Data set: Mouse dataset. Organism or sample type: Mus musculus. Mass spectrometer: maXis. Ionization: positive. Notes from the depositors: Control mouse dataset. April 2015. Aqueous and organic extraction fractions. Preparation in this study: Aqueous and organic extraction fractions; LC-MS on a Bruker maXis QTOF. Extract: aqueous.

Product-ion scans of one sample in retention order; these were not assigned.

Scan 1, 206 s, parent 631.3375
158.091[507]; 169.095[588]; 186.086[1000]; 202.083[334]; 240.130[440];
245.180[292]; 255.108[376]; 269.153[378]; 279.138[516]; 283.101[476];
300.130[600]; 315.168[283]; 341.163[299]; 342.180[296]; 352.125[336];
369.152[739]; 370.133[294]; 387.161[533]; 421.203[451]; 455.225[398];
457.517[285]; 482.233[403]

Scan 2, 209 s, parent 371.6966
110.023[144]; 110.071[1000]; 111.072[218]; 120.083[245]; 136.076[450];
137.073[125]; 138.063[209]; 152.105[126]; 166.060[405]; 191.076[133];
196.142[400]; 197.127[151]; 207.121[392]; 212.093[145]; 223.096[138];
228.111[176]; 235.116[952]; 273.135[300]; 301.132[170]; 309.144[161];
316.182[228]; 334.178[169]

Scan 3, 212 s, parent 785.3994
183.117[89]; 190.079[96]; 199.108[196]; 227.101[212]; 228.134[239];
229.140[106]; 259.093[116]; 271.174[90]; 277.099[100]; 281.157[96];
299.169[921]; 300.174[126]; 370.137[116]; 374.154[1000]; 375.159[202];
376.165[90]; 384.255[90]; 412.247[218]; 487.243[90]; 603.243[122];
609.340[87]; 785.395[159]

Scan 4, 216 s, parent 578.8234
102.055[256]; 120.081[427]; 132.102[289]; 159.075[244]; 169.136[261];
175.119[305]; 183.150[348]; 197.124[536]; 211.140[331]; 226.123[272];
253.143[242]; 254.150[364]; 310.131[249]; 320.163[286]; 323.205[376];
371.740[263]; 466.265[446]; 521.313[529]; 521.804[246]; 522.294[327];
522.793[254]; 578.824[1000]

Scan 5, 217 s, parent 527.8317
110.068[286]; 120.079[444]; 129.100[549]; 169.094[252]; 171.150[594];
186.124[332]; 187.146[226]; 199.143[389]; 199.180[1000]; 200.180[288];
201.121[286]; 215.136[259]; 217.132[250]; 227.172[987]; 228.135[263];
229.120[232]; 249.123[353]; 264.146[283]; 303.162[694]; 326.237[245];
389.193[415]; 502.299[250]

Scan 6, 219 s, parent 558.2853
102.053[705]; 129.103[262]; 145.063[306]; 169.139[260]; 173.054[599];
174.061[304]; 187.069[273]; 197.100[343]; 229.119[269]; 231.165[304];
241.083[410]; 251.100[319]; 274.103[499]; 296.166[250]; 302.098[1000];
326.140[323]; 331.206[367]; 348.150[254]; 444.288[874]; 445.296[280];
542.297[269]; 553.260[258]

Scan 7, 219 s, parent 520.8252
120.079[284]; 127.050[201]; 129.067[195]; 129.101[694]; 136.074[195];
141.103[256]; 146.031[195]; 173.130[188]; 183.076[183]; 186.123[572];
199.179[1000]; 200.181[344]; 227.172[702]; 296.167[311]; 297.159[257];
313.184[218]; 340.261[222]; 442.244[230]; 445.270[179]; 479.241[179];
498.278[196]; 502.298[350]

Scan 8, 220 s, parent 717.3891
120.082[68]; 166.083[68]; 198.122[148]; 226.117[501]; 227.119[87];
242.148[64]; 244.090[61]; 263.102[71]; 280.127[90]; 328.138[70];
340.158[195]; 341.145[114]; 358.181[59]; 390.175[79]; 391.163[72];
408.185[83]; 460.217[108]; 488.214[155]; 489.214[67]; 505.237[1000];
506.238[341]; 715.388[74]

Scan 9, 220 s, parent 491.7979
120.081[234]; 128.107[405]; 129.101[594]; 132.101[164]; 150.057[164];
171.112[393]; 173.128[1000]; 183.149[697]; 187.107[197]; 201.124[382];
211.144[182]; 212.092[279]; 229.116[335]; 230.150[327]; 246.143[255];
303.679[294]; 325.183[238]; 327.199[372]; 337.186[162]; 391.742[509];
392.242[175]; 456.278[494]

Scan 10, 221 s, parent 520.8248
120.082[531]; 129.102[381]; 136.076[283]; 143.119[250]; 157.142[222];
181.095[224]; 186.123[211]; 199.179[1000]; 200.181[211]; 216.127[273];
217.078[353]; 217.129[256]; 219.135[224]; 226.119[239]; 227.175[503];
240.127[209]; 271.060[478]; 284.161[209]; 286.190[277]; 292.122[224];
320.179[207]; 334.138[205]

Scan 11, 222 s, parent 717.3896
115.086[59]; 166.085[74]; 185.162[73]; 198.123[153]; 213.161[61];
226.118[563]; 227.120[93]; 243.108[54]; 280.127[54]; 340.161[332];
341.148[115]; 374.131[56]; 390.174[72]; 391.167[63]; 408.186[71];
460.215[96]; 488.209[153]; 489.215[68]; 505.238[1000]; 506.242[230];
507.239[49]; 604.303[59]

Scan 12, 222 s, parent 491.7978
120.080[290]; 128.105[266]; 129.102[414]; 132.100[304]; 138.090[269];
171.113[236]; 173.126[871]; 183.148[552]; 184.152[269]; 199.107[280];
201.121[1000]; 211.144[322]; 240.128[292]; 243.133[246]; 246.144[470];
255.171[302]; 325.189[442]; 326.171[234]; 327.195[259]; 343.200[248];
391.740[598]; 456.282[271]

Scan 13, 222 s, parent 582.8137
120.078[154]; 147.076[471]; 167.081[170]; 183.146[167]; 184.107[165];
185.092[192]; 199.182[312]; 217.132[192]; 231.092[210]; 244.126[1000];
281.119[185]; 283.151[158]; 296.128[163]; 324.209[165]; 325.145[152];
365.179[167]; 385.173[201]; 412.186[190]; 482.219[268]; 497.231[216];
553.295[161]; 581.295[341]

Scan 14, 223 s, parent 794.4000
186.087[852]; 254.145[166]; 300.126[263]; 301.119[161]; 315.162[291];
351.160[188]; 368.191[262]; 369.150[850]; 370.144[285]; 387.160[808];
448.174[229]; 454.237[348]; 455.228[277]; 466.205[193]; 472.248[361];
473.257[175]; 482.234[1000]; 483.229[434]; 500.243[899]; 596.312[239];
613.320[465]; 614.343[162]

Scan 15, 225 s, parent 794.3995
186.085[453]; 202.083[370]; 215.099[233]; 272.144[233]; 283.104[401];
295.161[306]; 300.129[321]; 301.114[241]; 315.165[393]; 352.128[231];
368.194[269]; 369.150[1000]; 382.195[262]; 387.164[948]; 454.236[314];
455.220[244]; 472.247[279]; 482.234[762]; 483.236[510]; 500.246[655];
613.329[292]; 794.397[349]

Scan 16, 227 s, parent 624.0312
393.969[26]; 455.986[22]; 475.994[22]; 477.989[45]; 540.004[111];
558.016[43]; 622.028[1000]; 624.029[22]

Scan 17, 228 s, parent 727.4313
157.096[73]; 157.132[69]; 171.111[85]; 181.097[52]; 185.127[169];
199.106[221]; 238.118[102]; 256.126[208]; 258.145[73]; 327.201[267];
347.191[61]; 355.196[372]; 356.201[60]; 357.174[70]; 426.232[71];
444.243[1000]; 445.244[233]; 539.312[94]; 543.310[123]; 638.387[62];
639.388[61]; 727.430[243]

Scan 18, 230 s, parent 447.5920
120.081[417]; 129.101[873]; 157.132[701]; 169.133[1000]; 172.110[310];
184.108[264]; 185.126[293]; 187.143[378]; 197.128[244]; 198.112[266];
201.122[271]; 209.095[349]; 226.116[521]; 269.155[308]; 270.154[232];
285.081[253]; 286.063[240]; 294.156[441]; 295.130[365]; 311.180[231];
329.189[232]; 379.651[240]

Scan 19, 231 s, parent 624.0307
393.971[30]; 413.975[22]; 455.986[23]; 475.992[25]; 477.987[49];
540.004[128]; 558.015[43]; 622.028[1000]; 624.033[29]

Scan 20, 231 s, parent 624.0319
393.969[23]; 455.987[22]; 475.993[29]; 477.989[52]; 540.005[112];
558.016[38]; 622.029[1000]; 624.033[25]

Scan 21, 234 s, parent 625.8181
110.071[28]; 186.085[24]; 270.929[24]; 289.938[27]; 292.919[24];
331.953[30]; 413.978[41]; 415.970[28]; 416.973[24]; 455.217[25];
455.981[29]; 475.991[25]; 476.999[30]; 477.994[31]; 478.990[24];
540.003[69]; 541.008[110]; 542.001[49]; 559.021[51]; 622.028[291];
623.030[1000]; 624.033[232]

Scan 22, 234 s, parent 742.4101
177.052[268]; 183.147[781]; 201.128[287]; 211.144[525]; 252.133[422];
254.151[299]; 279.130[1000]; 287.052[501]; 322.152[243]; 323.212[436];
351.199[614]; 352.203[224]; 365.219[282]; 464.285[877]; 465.288[308];
532.276[236]; 533.269[217]; 629.326[759]; 630.332[364]; 661.816[210];
705.893[212]; 742.407[918]

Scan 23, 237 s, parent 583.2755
120.079[627]; 132.079[368]; 136.078[373]; 161.090[357]; 183.110[347];
189.087[510]; 201.123[754]; 213.153[303]; 229.116[1000]; 242.148[316];
252.126[316]; 271.061[319]; 279.128[311]; 282.113[415]; 330.165[544];
359.134[415]; 376.172[301]; 377.165[313]; 391.159[458]; 436.191[376];
446.165[355]; 474.175[301]

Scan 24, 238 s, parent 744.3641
147.076[459]; 159.091[590]; 212.102[291]; 215.139[459]; 243.133[1000];
244.136[292]; 245.130[244]; 260.135[253]; 271.057[316]; 288.134[504];
294.148[247]; 326.143[305]; 345.176[254]; 351.199[232]; 391.200[229];
392.194[228]; 437.215[264]; 454.236[475]; 455.240[253]; 464.291[388];
581.268[281]; 735.847[226]

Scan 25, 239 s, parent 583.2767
110.069[297]; 120.081[390]; 129.101[612]; 130.052[287]; 132.100[438];
159.090[809]; 170.061[433]; 183.112[280]; 189.084[453]; 201.084[403];
201.125[448]; 229.116[1000]; 255.063[270]; 258.110[423]; 286.121[363];
286.153[292]; 294.139[320]; 304.126[290]; 311.171[398]; 339.169[295];
485.236[282]; 532.293[463]

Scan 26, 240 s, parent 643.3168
170.085[574]; 215.148[697]; 223.096[623]; 226.084[598]; 229.090[656];
229.119[836]; 242.109[590]; 245.076[1000]; 252.091[779]; 271.057[558];
293.107[869]; 396.100[894]; 419.276[861]; 428.162[688]; 431.074[631];
437.187[631]; 443.246[590]; 465.044[910]; 487.594[582]; 497.808[590];
574.238[615]; 626.825[574]

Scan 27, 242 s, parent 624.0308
393.971[21]; 415.972[23]; 455.988[22]; 475.993[29]; 477.989[45];
540.006[117]; 558.016[36]; 622.028[1000]; 624.034[29]

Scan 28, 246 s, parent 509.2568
101.071[206]; 110.071[209]; 132.078[116]; 136.077[150]; 156.076[132];
159.088[200]; 162.021[171]; 166.084[213]; 181.122[187]; 187.143[1000];
188.143[205]; 199.114[141]; 215.139[363]; 216.143[104]; 231.111[295];
255.066[171]; 258.076[116]; 259.109[120]; 266.076[104]; 271.178[122];
274.150[116]; 277.118[408]

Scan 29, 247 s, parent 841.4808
129.101[100]; 169.094[75]; 185.163[65]; 213.158[81]; 242.148[78];
252.128[63]; 252.165[66]; 253.135[73]; 254.146[93]; 255.065[83];
279.135[89]; 323.205[179]; 324.215[119]; 351.201[610]; 352.203[131];
465.263[65]; 563.349[332]; 564.363[152]; 629.325[1000]; 630.328[432];
631.330[188]; 841.477[110]

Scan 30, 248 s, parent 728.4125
157.132[118]; 185.093[105]; 201.125[179]; 226.118[150]; 229.115[102];
231.172[133]; 255.059[208]; 285.073[118]; 296.123[298]; 314.133[526];
315.135[147]; 316.147[152]; 324.189[99]; 328.185[109]; 354.170[107];
385.205[219]; 413.202[431]; 484.243[103]; 498.244[171]; 544.294[1000];
545.298[317]; 622.028[120]

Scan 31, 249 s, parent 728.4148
157.133[104]; 167.083[97]; 185.091[180]; 185.164[137]; 215.139[114];
217.083[113]; 288.150[97]; 296.119[149]; 314.132[500]; 315.134[144];
316.143[94]; 385.204[217]; 386.207[92]; 413.201[448]; 414.203[159];
484.230[122]; 498.252[116]; 544.295[1000]; 545.293[229]; 546.300[142];
597.315[108]; 622.026[102]

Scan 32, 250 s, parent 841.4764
185.163[138]; 195.111[70]; 252.137[109]; 254.151[80]; 279.129[231];
280.131[76]; 285.067[63]; 323.207[328]; 351.201[600]; 352.204[144];
378.210[84]; 449.283[64]; 535.366[76]; 542.273[66]; 563.358[391];
564.356[200]; 565.354[72]; 629.324[1000]; 630.330[450]; 631.333[97];
832.420[63]; 841.485[174]

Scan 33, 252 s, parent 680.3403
120.078[280]; 129.100[263]; 169.138[166]; 184.075[195]; 201.124[206];
229.120[182]; 240.128[195]; 243.139[253]; 244.135[229]; 254.119[161];
261.145[250]; 263.133[155]; 357.184[159]; 378.109[168]; 410.174[197];
433.176[146]; 452.165[170]; 454.243[163]; 466.263[268]; 488.733[146];
505.277[159]; 622.023[1000]

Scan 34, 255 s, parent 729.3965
185.090[210]; 204.116[199]; 213.121[171]; 217.078[170]; 231.169[166];
242.149[189]; 254.148[163]; 296.123[178]; 311.170[161]; 314.133[330];
315.128[186]; 316.150[206]; 337.181[282]; 355.194[199]; 413.202[268];
454.265[300]; 467.226[199]; 488.241[163]; 525.304[238]; 544.291[1000];
545.301[163]; 729.386[491]

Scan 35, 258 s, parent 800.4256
171.112[162]; 199.108[183]; 213.121[120]; 256.125[175]; 273.151[184];
276.135[229]; 327.164[121]; 327.199[270]; 355.194[517]; 356.195[166];
398.242[112]; 426.231[895]; 497.272[147]; 525.300[273]; 526.293[232];
596.333[280]; 597.350[129]; 630.320[1000]; 631.323[370]; 797.885[131];
798.374[136]; 800.425[266]

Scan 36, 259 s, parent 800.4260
199.106[179]; 200.102[134]; 205.096[200]; 238.115[215]; 256.130[299];
273.156[137]; 276.131[126]; 327.199[492]; 328.197[172]; 355.196[553];
398.239[231]; 426.233[734]; 427.237[180]; 497.282[152]; 525.300[324];
526.310[182]; 596.333[373]; 630.323[1000]; 631.326[352]; 632.325[172];
798.369[166]; 800.422[344]

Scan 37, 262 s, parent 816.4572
166.084[59]; 185.165[49]; 198.123[109]; 213.158[172]; 226.118[396];
227.116[49]; 280.127[67]; 313.162[48]; 325.193[49]; 340.159[265];
341.152[56]; 408.188[75]; 460.219[98]; 488.213[227]; 489.210[74];
505.238[1000]; 506.241[246]; 507.240[62]; 604.305[140]; 605.311[46];
651.382[47]; 816.460[117]

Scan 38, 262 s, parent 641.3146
120.084[255]; 136.074[156]; 147.072[166]; 155.085[156]; 181.046[257];
184.153[200]; 188.110[174]; 197.129[196]; 199.103[198]; 199.178[568];
200.180[281]; 207.067[287]; 211.141[218]; 227.179[406]; 239.101[166];
331.080[1000]; 332.089[244]; 495.754[188]; 525.212[187]; 561.759[193];
571.290[157]; 602.022[196]

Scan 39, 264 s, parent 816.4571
183.151[91]; 198.125[137]; 213.159[300]; 226.117[353]; 227.118[69];
257.125[95]; 263.107[66]; 312.230[66]; 340.156[188]; 358.166[77];
408.186[79]; 460.229[93]; 488.211[193]; 505.240[1000]; 506.244[256];
507.247[80]; 604.301[134]; 605.305[117]; 622.029[101]; 644.013[144];
700.368[83]; 816.456[187]

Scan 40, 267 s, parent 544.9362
110.070[621]; 120.078[398]; 136.076[1000]; 157.092[243]; 172.068[221];
199.066[221]; 199.178[262]; 229.153[221]; 233.130[323]; 237.122[217];
272.173[392]; 332.170[245]; 341.220[219]; 383.168[232]; 386.185[264];
387.187[228]; 394.215[302]; 403.214[432]; 404.216[362]; 422.203[313];
518.274[279]; 535.285[247]

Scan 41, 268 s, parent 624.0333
393.970[27]; 413.976[20]; 455.987[25]; 475.994[26]; 477.987[46];
540.005[117]; 558.015[44]; 622.028[1000]; 624.033[29]

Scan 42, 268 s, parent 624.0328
393.971[37]; 455.985[30]; 475.993[33]; 477.987[52]; 540.005[124];
558.016[44]; 622.029[1000]; 624.034[27]

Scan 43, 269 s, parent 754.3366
110.068[193]; 120.079[336]; 183.149[175]; 211.142[165]; 226.117[245];
227.102[233]; 277.112[206]; 292.126[574]; 354.170[177]; 360.184[152];
365.198[195]; 392.181[1000]; 393.176[243]; 426.804[147]; 463.216[163];
464.219[240]; 546.929[215]; 551.358[288]; 552.366[170]; 642.321[163];
644.020[141]; 754.344[204]

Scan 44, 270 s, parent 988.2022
101.067[152]; 130.050[257]; 147.074[663]; 183.151[197]; 211.145[274];
212.144[161]; 226.117[265]; 240.093[158]; 246.142[367]; 310.211[320];
340.161[195]; 356.244[151]; 456.282[1000]; 457.287[184]; 483.225[179];
505.227[161]; 523.356[227]; 527.257[225]; 551.365[430]; 569.275[174];
582.287[202]; 889.567[158]

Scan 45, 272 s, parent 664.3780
110.068[272]; 120.079[174]; 129.101[161]; 171.110[260]; 199.181[1000];
200.184[141]; 227.108[146]; 227.173[494]; 229.094[222]; 284.194[462];
300.156[383]; 301.155[154]; 328.155[132]; 374.238[140]; 386.246[138];
413.239[176]; 422.213[160]; 471.259[282]; 488.283[201]; 587.345[145];
622.025[360]; 656.332[137]

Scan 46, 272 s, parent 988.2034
130.048[244]; 147.075[515]; 171.111[211]; 183.149[196]; 198.120[241];
211.143[447]; 212.142[170]; 226.118[378]; 240.106[261]; 246.143[665];
258.102[203]; 279.137[229]; 355.159[172]; 456.280[1000]; 457.282[180];
551.369[317]; 554.297[188]; 582.274[206]; 889.558[185]; 908.407[190];
940.486[185]; 963.502[173]

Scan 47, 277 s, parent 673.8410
173.126[1000]; 181.061[137]; 201.121[719]; 202.126[119]; 226.082[185];
229.112[124]; 243.106[130]; 243.135[129]; 260.158[125]; 295.145[116];
331.118[113]; 339.161[133]; 357.176[140]; 374.200[112]; 405.177[132];
418.155[133]; 423.180[114]; 426.194[130]; 486.209[150]; 512.268[139];
518.307[167]; 531.228[118]

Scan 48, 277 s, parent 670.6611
129.101[249]; 132.074[289]; 132.099[202]; 147.075[202]; 166.089[186];
173.127[1000]; 199.179[207]; 201.121[343]; 203.119[206]; 217.080[279];
229.117[524]; 242.148[454]; 243.137[182]; 298.141[227]; 339.165[265];
375.204[211]; 405.184[257]; 444.211[184]; 518.309[522]; 531.239[186];
622.017[244]; 661.268[186]

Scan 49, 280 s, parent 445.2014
120.077[128]; 121.085[81]; 130.068[56]; 136.072[77]; 144.035[59];
165.066[68]; 166.057[66]; 186.093[62]; 222.117[72]; 243.113[57];
254.050[77]; 269.080[1000]; 270.083[178]; 271.088[86]; 333.084[197];
345.023[58]; 379.016[80]; 390.232[77]; 410.241[79]; 424.177[59];
438.715[64]; 445.202[268]

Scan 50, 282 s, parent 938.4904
155.080[142]; 253.125[220]; 256.125[244]; 273.156[249]; 375.203[325];
376.203[170]; 381.243[153]; 403.193[194]; 474.233[327]; 474.280[155];
482.283[144]; 539.329[172]; 601.261[148]; 637.283[159]; 655.303[1000];
656.309[426]; 686.383[255]; 687.385[225]; 730.421[168]; 757.420[244];
802.440[155]; 938.496[456]

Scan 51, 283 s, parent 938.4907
184.113[176]; 199.103[262]; 308.163[180]; 375.204[207]; 375.247[171];
403.207[211]; 475.227[204]; 561.321[169]; 569.280[222]; 587.286[169];
650.062[167]; 655.305[1000]; 656.310[396]; 686.378[316]; 754.371[173];
757.412[251]; 759.025[224]; 810.177[169]; 845.974[176]; 918.190[173];
935.451[191]; 938.499[409]

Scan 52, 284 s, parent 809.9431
110.071[225]; 183.108[243]; 187.108[304]; 200.135[263]; 212.100[221];
226.115[359]; 229.112[440]; 246.142[330]; 340.160[470]; 341.213[394];
353.180[232]; 425.248[225]; 454.240[236]; 456.249[236]; 482.225[250];
489.206[232]; 551.251[300]; 568.271[411]; 581.289[770]; 596.265[223];
698.382[1000]; 699.376[370]

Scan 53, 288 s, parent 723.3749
159.113[376]; 173.127[521]; 187.106[542]; 199.180[278]; 201.123[546];
202.082[266]; 226.080[595]; 242.148[415]; 243.107[497]; 243.132[820];
260.160[534]; 282.180[1000]; 283.181[314]; 300.189[797]; 303.129[271];
339.164[435]; 354.145[258]; 357.174[376]; 413.275[341]; 418.155[291];
513.229[270]; 528.297[280]

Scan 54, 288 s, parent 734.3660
159.111[659]; 169.096[203]; 173.131[447]; 187.107[798]; 189.086[180];
199.178[449]; 201.121[390]; 227.171[193]; 242.147[342]; 254.188[197];
260.163[308]; 282.179[1000]; 283.182[218]; 300.191[567]; 385.287[177];
396.187[217]; 413.270[267]; 429.237[179]; 622.018[199]; 644.016[192];
726.353[184]; 734.363[353]

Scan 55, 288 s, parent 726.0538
159.113[279]; 169.098[293]; 173.127[309]; 184.071[257]; 187.106[451];
201.123[417]; 216.094[222]; 226.081[523]; 242.147[340]; 243.132[475];
260.158[232]; 282.180[1000]; 298.139[301]; 300.190[590]; 330.164[378];
339.165[336]; 357.174[251]; 374.198[304]; 400.145[275]; 413.273[268];
418.155[371]; 444.210[306]

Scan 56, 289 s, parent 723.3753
129.101[231]; 132.075[336]; 159.111[245]; 169.097[228]; 173.130[333];
187.108[635]; 197.124[298]; 201.122[298]; 202.080[200]; 226.080[407];
242.148[382]; 243.130[618]; 260.158[343]; 282.180[1000]; 300.190[385];
301.192[200]; 339.163[311]; 357.175[474]; 385.281[290]; 400.142[289];
413.272[367]; 513.229[201]

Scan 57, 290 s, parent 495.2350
101.070[193]; 114.095[180]; 120.079[209]; 128.108[229]; 146.014[168];
159.111[360]; 173.128[1000]; 179.045[177]; 226.121[164]; 256.082[214];
260.111[315]; 266.047[144]; 277.120[193]; 299.055[173]; 316.150[148];
323.111[173]; 362.160[155]; 374.125[175]; 422.161[164]; 452.141[157];
453.118[148]; 479.674[229]

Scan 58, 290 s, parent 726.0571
120.081[468]; 129.102[252]; 132.077[357]; 173.128[516]; 184.070[250];
187.106[458]; 199.178[365]; 201.124[467]; 242.148[340]; 243.109[524];
282.182[1000]; 300.190[258]; 315.166[324]; 339.166[246]; 400.144[264];
405.175[377]; 444.202[253]; 462.268[318]; 486.219[328]; 638.323[275];
643.988[247]; 644.327[306]

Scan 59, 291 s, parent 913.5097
199.103[110]; 256.128[174]; 276.132[138]; 327.200[333]; 355.196[518];
356.198[105]; 398.236[103]; 426.233[394]; 427.237[117]; 440.245[81];
454.268[87]; 482.294[78]; 525.299[100]; 539.317[264]; 540.316[108];
630.321[1000]; 631.323[334]; 638.385[391]; 639.387[133]; 709.420[246];
729.384[86]; 913.507[763]

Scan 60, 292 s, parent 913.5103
185.129[117]; 199.107[100]; 238.119[85]; 256.128[304]; 276.134[93];
327.200[326]; 329.178[91]; 355.197[470]; 356.197[146]; 426.234[474];
427.230[128]; 525.301[98]; 539.317[359]; 540.323[98]; 610.352[115];
630.321[1000]; 631.325[522]; 638.386[469]; 639.387[162]; 709.415[305];
729.383[104]; 913.510[565]
